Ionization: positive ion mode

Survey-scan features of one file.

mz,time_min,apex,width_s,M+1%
101.517,13.61,1.4e1,9,-
144.986,13.61,1.4e1,5,-
128.953,13.61,1.2e1,10,-
483.249,13.62,5.7e1,6,-
113.020,13.62,3.7e1,29,-
110.024,13.62,2.1e1,20,-
101.086,13.62,7.3e0,4,-
639.082,13.63,1.5e1,4,-
117.965,13.63,1.3e1,11,-
483.241,13.64,5.7e1,5,-
154.962,13.64,1.5e1,4,-
130.011,13.64,6.1e0,6,-
270.090,13.65,4.8e1,9,30
182.966,13.65,3.0e1,7,-
125.975,13.65,1.0e1,8,-
137.971,13.66,1.2e1,5,-
158.004,13.66,1.0e1,4,-
290.603,13.67,2.2e1,4,-
113.970,13.67,1.9e1,11,-
149.024,13.67,1.0e1,3,-
466.247,13.67,3.6e1,5,-
165.988,13.68,1.6e1,5,-
114.021,13.68,8.1e0,4,-
417.235,13.70,1.4e1,6,-
138.979,13.70,9.5e0,6,-
548.491,13.70,7.1e0,3,-
536.147,13.71,2.0e1,5,-
143.965,13.72,5.8e1,6,-
145.958,13.72,2.4e1,6,-
101.511,13.72,1.2e1,5,-
417.225,13.74,1.3e1,5,-
290.610,13.75,1.7e1,4,-
286.900,13.75,9.7e0,5,-
149.029,13.75,7.1e0,6,-
154.987,13.75,6.5e0,5,-
113.520,13.76,8.5e0,5,-
536.168,13.76,8.2e0,3,-
100.965,13.76,8.1e0,6,-
524.351,13.79,1.1e1,4,-
142.992,13.80,1.4e1,3,-
156.991,13.80,1.3e1,7,-
128.956,13.80,9.7e0,7,-
140.997,13.81,4.2e1,6,-
115.973,13.81,3.2e1,10,-
337.270,13.81,1.4e1,3,-
101.514,13.81,1.2e1,11,-
137.964,13.81,1.1e1,7,-
241.881,13.82,1.9e1,4,-
114.021,13.82,9.1e0,7,-
424.360,13.82,6.1e0,3,-
182.187,13.83,7.1e0,6,-
102.095,13.83,7.1e0,5,-
165.991,13.84,2.1e1,3,-
144.984,13.84,1.4e1,4,-
443.341,13.84,7.1e0,4,-
417.218,13.85,1.1e1,7,-
178.993,13.85,7.1e0,6,-
566.516,13.85,7.1e0,6,-
588.508,13.85,6.1e0,5,-
117.965,13.86,1.1e1,9,-
114.025,13.88,1.1e1,4,-
566.533,13.88,9.1e0,6,-
452.379,13.88,6.3e0,3,-
538.496,13.89,6.1e0,4,-
468.393,13.90,8.1e0,3,-
178.993,13.90,7.1e0,6,-
109.523,13.91,8.1e0,9,-
110.024,13.92,2.0e1,11,-
153.955,13.92,6.4e0,8,-
113.518,13.92,5.8e0,4,-
247.870,13.93,6.4e0,4,-
165.982,13.94,1.5e1,4,-
258.914,13.94,6.1e0,5,-
138.984,13.94,1.6e1,5,-
648.582,13.94,8.1e0,5,-
117.968,13.96,1.6e1,7,-
590.517,13.96,1.0e1,5,-
101.077,13.97,2.2e1,24,-
638.608,13.97,7.1e0,4,-
245.881,13.98,1.8e1,4,-
145.960,13.99,2.8e1,6,-
100.966,13.99,7.1e0,5,-
284.900,14.00,1.8e1,7,-
632.569,14.01,9.1e0,3,-
142.995,14.02,2.7e1,15,-
101.015,14.03,1.5e1,10,-
355.261,14.03,1.1e1,6,-
496.446,14.03,9.1e0,4,-
101.970,14.03,9.1e0,3,-
165.992,14.05,1.8e1,3,-
417.217,14.05,8.1e0,4,-
186.980,14.05,3.7e1,8,-
182.964,14.05,3.5e1,19,-
145.956,14.05,2.1e1,4,-
143.961,14.06,5.7e1,5,-
110.023,14.07,2.1e1,6,-
149.023,14.07,1.0e1,4,-
286.895,14.08,1.3e1,4,-
313.905,14.09,1.2e1,4,-
480.432,14.09,9.8e0,6,-
624.588,14.09,8.1e0,8,-
223.988,14.10,2.2e1,8,-
620.584,14.10,1.0e1,4,-
352.310,14.10,1.7e1,3,-
156.997,14.10,1.4e1,8,-
101.513,14.10,1.4e1,13,-
154.970,14.11,1.2e1,5,-
571.429,14.11,1.1e1,5,-
279.225,14.15,5.7e1,4,17
113.022,14.15,3.3e1,3,-
291.886,14.15,1.0e1,4,-
115.970,14.16,3.0e1,17,-
524.477,14.16,8.1e0,5,-
147.952,14.16,5.3e0,4,-
100.018,14.16,2.4e1,15,-
101.972,14.16,6.9e0,4,-
182.967,14.17,4.1e1,9,-
284.902,14.17,2.2e1,7,-
110.021,14.17,1.6e1,4,-
243.879,14.18,4.4e1,4,-
639.116,14.19,6.1e0,6,-
492.430,14.19,6.1e0,4,-
223.993,14.20,2.2e1,4,-
165.990,14.20,1.4e1,5,-
256.906,14.20,1.1e1,4,-
117.962,14.20,1.1e1,4,-
552.508,14.20,9.1e0,7,-
595.576,14.20,8.1e0,6,-
113.967,14.21,1.2e1,14,-
138.976,14.21,1.3e1,3,-
564.513,14.21,8.1e0,4,-
570.438,14.21,6.1e0,8,-
112.523,14.22,3.3e1,18,-
112.984,14.22,6.1e0,4,-
466.402,14.23,1.0e1,4,-
526.486,14.23,8.1e0,2,-
245.880,14.24,2.5e1,3,-
137.970,14.24,8.1e0,5,-
450.385,14.24,7.1e0,3,-
657.584,14.24,6.1e0,3,-
114.021,14.26,1.4e1,4,-
291.881,14.26,1.1e1,5,-
140.998,14.27,5.0e1,55,-
110.023,14.27,2.0e1,11,-
638.648,14.27,1.1e1,4,-
558.466,14.27,5.1e0,4,-
101.512,14.28,1.1e1,12,-
187.978,14.28,7.1e0,5,-
399.286,14.28,6.2e0,6,-
506.452,14.29,6.1e0,5,-
504.421,14.31,1.1e1,7,-
648.619,14.31,1.0e1,5,-
291.876,14.31,9.1e0,3,-
586.498,14.31,6.1e0,4,-
149.028,14.32,1.2e1,9,-
632.581,14.32,8.1e0,3,-
215.888,14.32,7.7e0,3,-
142.993,14.33,2.3e1,4,-
487.338,14.33,1.2e1,3,-
639.103,14.33,8.1e0,4,-
141.989,14.34,4.1e1,2,-
602.549,14.34,8.1e0,4,-
444.330,14.34,7.1e0,4,-
178.987,14.34,7.0e0,6,-
490.428,14.35,5.3e0,3,-
145.955,14.36,2.6e1,11,-
141.959,14.36,1.4e1,4,-
608.578,14.36,1.3e1,9,-
113.020,14.37,3.8e1,37,-
144.991,14.37,1.8e1,11,-
313.895,14.37,1.0e1,3,-
452.401,14.37,1.0e1,6,-
114.022,14.37,1.0e1,3,-
295.879,14.37,6.1e0,7,-
580.543,14.38,1.8e1,9,-
101.016,14.38,1.1e1,6,-
100.961,14.38,9.1e0,6,-
160.981,14.38,7.1e0,3,-
338.320,14.38,6.0e0,3,-
554.528,14.38,1.5e1,5,-
101.516,14.38,1.4e1,6,-
440.396,14.38,9.1e0,3,-
102.132,14.38,8.1e0,6,-
241.883,14.39,2.3e1,9,-
636.581,14.39,1.1e1,5,-
117.965,14.40,1.3e1,4,-
610.597,14.40,1.2e1,3,-
618.563,14.41,1.8e1,4,-
524.490,14.41,7.4e0,6,-
141.990,14.42,3.5e1,6,-
480.423,14.42,1.3e1,4,-
600.494,14.42,9.1e0,4,-
519.431,14.42,7.1e0,4,-
510.462,14.43,1.2e1,4,-
595.562,14.43,6.6e0,5,-
492.438,14.43,1.7e1,2,-
144.987,14.44,1.8e1,7,-
546.477,14.44,1.4e1,5,-
574.485,14.44,1.2e1,6,-
183.967,14.44,7.1e0,8,-
